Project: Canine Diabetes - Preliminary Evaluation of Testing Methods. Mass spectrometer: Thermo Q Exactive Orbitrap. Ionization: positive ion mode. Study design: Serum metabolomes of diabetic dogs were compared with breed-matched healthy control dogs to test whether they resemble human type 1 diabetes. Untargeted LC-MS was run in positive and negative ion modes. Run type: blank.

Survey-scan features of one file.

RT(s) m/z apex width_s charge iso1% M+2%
973 140.0680 6.0e4 3 - - -
973 768.5857 1.1e5 2 - - -
973 93.5030 9.1e4 2 - - -
974 110.9892 2.7e5 4 - - -
974 92.5031 2.2e5 2 - - -
974 111.9865 1.0e5 5 - - -
974 89.0081 3.4e5 3 - - -
974 83.0404 6.6e4 5 - - -
974 147.0662 6.0e4 2 - - -
975 91.0083 3.2e5 2 - - -
975 81.5204 1.6e5 4 - - -
975 92.0063 8.9e4 3 - - -
975 111.0548 8.8e4 5 - - -
975 116.5239 7.4e4 4 - - -
975 114.5180 7.5e4 4 - - -
976 357.3004 7.4e4 3 - - -
976 217.9791 6.6e4 3 - - -
976 91.0083 3.4e5 2 - - -
976 101.0344 1.3e5 15 - - -
976 93.5030 9.8e4 8 - - -
976 111.1417 8.0e4 2 - - -
976 89.0080 3.0e5 2 - - -
976 111.0510 2.7e5 4 - - -
976 92.5031 2.6e5 3 - - -
976 110.8967 8.3e4 2 - - -
976 99.0916 7.9e4 4 - - -
976 83.0803 7.1e4 10 - - -
976 89.5066 3.4e5 4 - - -
976 110.8988 6.7e4 3 - - -
976 112.0497 1.2e5 7 - - -
977 98.9608 7.7e4 4 - - -
977 433.2558 6.7e4 1 - - -
977 179.0925 6.3e4 1 - - -
977 81.0447 4.1e5 6 - - -
977 87.0916 2.2e5 3 - - -
977 81.5204 1.3e5 2 - - -
978 91.0083 3.0e5 3 - - -
978 92.0063 1.1e5 3 - - -
978 70.9910 1.7e5 13 - - -
978 165.0906 9.5e4 15 - - -
978 156.0764 6.6e4 3 - - -
978 111.0556 6.3e4 1 - - -
978 161.0819 6.7e4 4 - - -
979 768.5863 1.1e5 2 - - -
979 133.0756 9.8e4 3 - - -
979 123.0665 6.2e4 1 - - -
979 114.5176 6.0e4 2 - - -
979 81.5203 1.3e5 2 - - -
979 92.0064 9.1e4 1 - - -
979 829.5519 9.4e4 12 - - -
979 167.0925 7.2e4 2 - - -
979 407.2488 6.1e4 2 - - -
979 111.9866 1.1e5 6 - - -
979 108.0227 8.6e4 2 - - -
979 357.3012 6.1e4 1 - - -
980 425.2467 7.7e4 3 - - -
980 820.6166 6.2e4 3 - - -
980 92.0062 9.4e4 1 - - -
980 138.0659 8.6e4 13 - - -
980 96.0680 7.9e4 1 - - -
980 83.0407 7.5e4 4 - - -
980 769.5917 6.4e4 3 - - -
980 131.4941 6.1e4 6 - - -
980 423.2498 1.5e5 9 1 29 -
980 114.5178 7.2e4 3 - - -
980 91.0082 2.7e5 1 - - -
980 111.0534 1.7e5 2 - - -
980 99.5310 8.2e4 1 - - -
981 92.5031 2.6e5 4 - - -
981 81.5204 1.5e5 3 - - -
981 110.8970 7.7e4 1 - - -
981 90.5044 3.8e5 222 - - -
981 110.9895 2.8e5 6 - - -
981 130.0347 6.6e4 3 - - -
981 121.0152 6.8e4 3 - - -
981 828.5488 1.5e5 32 - - -
981 769.5922 6.3e4 5 - - -
983 108.0227 6.9e4 3 - - -
983 114.5179 6.4e4 5 - - -
983 89.0080 2.7e5 2 - - -
983 92.5031 3.0e5 6 - - -
983 91.0083 3.0e5 1 - - -
983 111.0507 2.8e5 3 - - -
983 87.0553 2.1e5 17 - - -
983 112.0492 1.2e5 5 - - -
984 92.0063 1.1e5 2 - - -
984 94.0450 7.3e4 3 - - -
984 125.5293 6.2e4 3 - - -
984 87.0916 3.6e5 1 - - -
984 89.5066 3.3e5 3 - - -
984 123.0790 2.1e5 3 - - -
984 108.0682 2.0e5 3 - - -
984 174.0896 1.0e5 3 - - -
984 96.0680 8.1e4 2 - - -
984 155.1287 7.0e4 1 - - -
984 91.0083 2.7e5 2 - - -
984 445.3340 8.2e4 18 - - -
984 83.0802 7.0e4 4 - - -
985 89.0081 2.7e5 1 - - -
985 89.5065 2.6e5 1 - - -
985 81.5204 1.3e5 2 - - -
985 167.0927 6.5e4 2 - - -
985 81.0447 3.5e5 2 - - -
985 136.0617 7.5e4 2 - - -
985 83.0408 6.3e4 4 - - -
985 109.5154 8.7e4 4 - - -
985 453.2420 7.0e4 6 - - -
986 111.0537 1.4e5 4 - - -
986 93.5029 7.4e4 3 - - -
986 433.2555 6.3e4 2 - - -
986 91.0084 2.7e5 4 - - -
986 110.9894 2.7e5 6 - - -
986 111.9867 1.1e5 6 - - -
987 434.7620 7.5e4 3 - - -
987 432.2486 8.1e4 2 - - -
987 89.5074 2.2e5 1 - - -
987 131.0814 8.9e4 2 - - -
988 431.7473 1.5e5 29 - - -
988 78.9987 8.5e4 15 - - -
988 107.0602 8.1e4 3 - - -
988 98.9608 6.4e4 6 - - -
988 92.0062 9.6e4 4 - - -
988 93.5029 6.4e4 2 - - -
988 420.2492 6.1e4 6 - - -
989 114.5178 8.3e4 6 - - -
989 92.0061 8.4e4 2 - - -
989 339.1618 6.3e4 14 - - -
989 143.9806 6.4e4 1 - - -
989 70.9909 1.6e5 3 - - -
989 81.0447 3.9e5 4 - - -
989 89.5066 2.9e5 2 - - -
989 87.0916 2.4e5 1 - - -
989 174.0897 9.2e4 1 - - -
989 138.0659 9.0e4 6 - - -
989 117.0657 7.2e4 1 - - -
989 114.0738 6.7e4 1 - - -
989 179.0924 6.4e4 2 - - -
989 96.0681 6.2e4 3 - - -
990 407.2485 6.2e4 3 - - -
990 337.1660 1.4e5 47 - - -
990 90.9766 9.8e4 3 - - -
990 94.0400 9.5e4 3 - - -
990 89.0081 3.0e5 7 - - -
990 110.9905 2.8e5 3 - - -
990 109.5155 8.5e4 2 - - -
990 83.0410 6.2e4 2 - - -
990 408.2488 4.1e5 56 - - -
990 97.5144 7.1e4 2 - - -
990 121.0151 6.3e4 5 - - -
991 797.5838 1.3e5 58 - - -
991 92.0063 1.2e5 6 - - -
991 91.0083 2.9e5 2 - - -
991 92.5031 2.7e5 6 - - -
991 87.0552 1.8e5 7 - - -
991 112.0493 1.2e5 6 - - -
991 128.1180 4.3e5 1 - - -
991 81.0447 3.6e5 5 - - -
991 103.0864 2.8e5 2 - - -
991 111.0509 2.8e5 7 - - -
991 128.0817 1.9e5 2 - - -
991 123.0791 1.4e5 2 - - -
991 101.0344 1.4e5 2 - - -
991 115.0863 1.3e5 3 - - -
991 115.0501 9.4e4 2 - - -
991 131.0814 7.4e4 1 - - -
991 787.0291 6.4e4 1 - - -
991 126.1024 3.4e5 1 - - -
991 81.5204 1.7e5 4 - - -
991 110.9871 1.5e5 2 - - -
991 108.0682 1.4e5 2 - - -
991 142.0973 1.1e5 2 - - -
991 156.0766 8.7e4 2 - - -
991 174.0897 8.5e4 2 - - -
991 99.5310 7.5e4 5 - - -
991 155.1289 6.6e4 2 - - -
992 478.3287 1.4e5 29 - - -
992 433.2546 6.3e4 2 - - -
992 119.0134 7.0e4 6 - - -
992 420.2503 6.2e4 2 - - -
992 111.1422 6.1e4 3 - - -
992 120.5271 7.2e4 6 - - -
993 70.9910 1.6e5 5 - - -
993 108.0226 6.4e4 1 - - -
993 398.7613 7.2e4 2 - - -
993 91.0083 2.8e5 2 - - -
993 421.2568 1.4e5 21 - - -
994 110.9894 2.8e5 5 - - -
994 89.0081 2.7e5 2 - - -
994 110.8970 6.3e4 2 - - -
994 109.5155 7.7e4 3 - - -
995 93.5030 8.1e4 10 - - -
995 91.0082 2.7e5 2 - - -
995 114.5180 7.9e4 4 - - -
995 89.0080 3.2e5 2 - - -
995 730.5362 3.0e5 44 1 53 -
995 406.2484 1.0e5 26 - - -
995 285.6446 1.5e5 6 - - -
995 121.0152 6.9e4 2 - - -
996 91.0083 2.9e5 1 - - -
996 111.0496 2.6e5 3 - - -
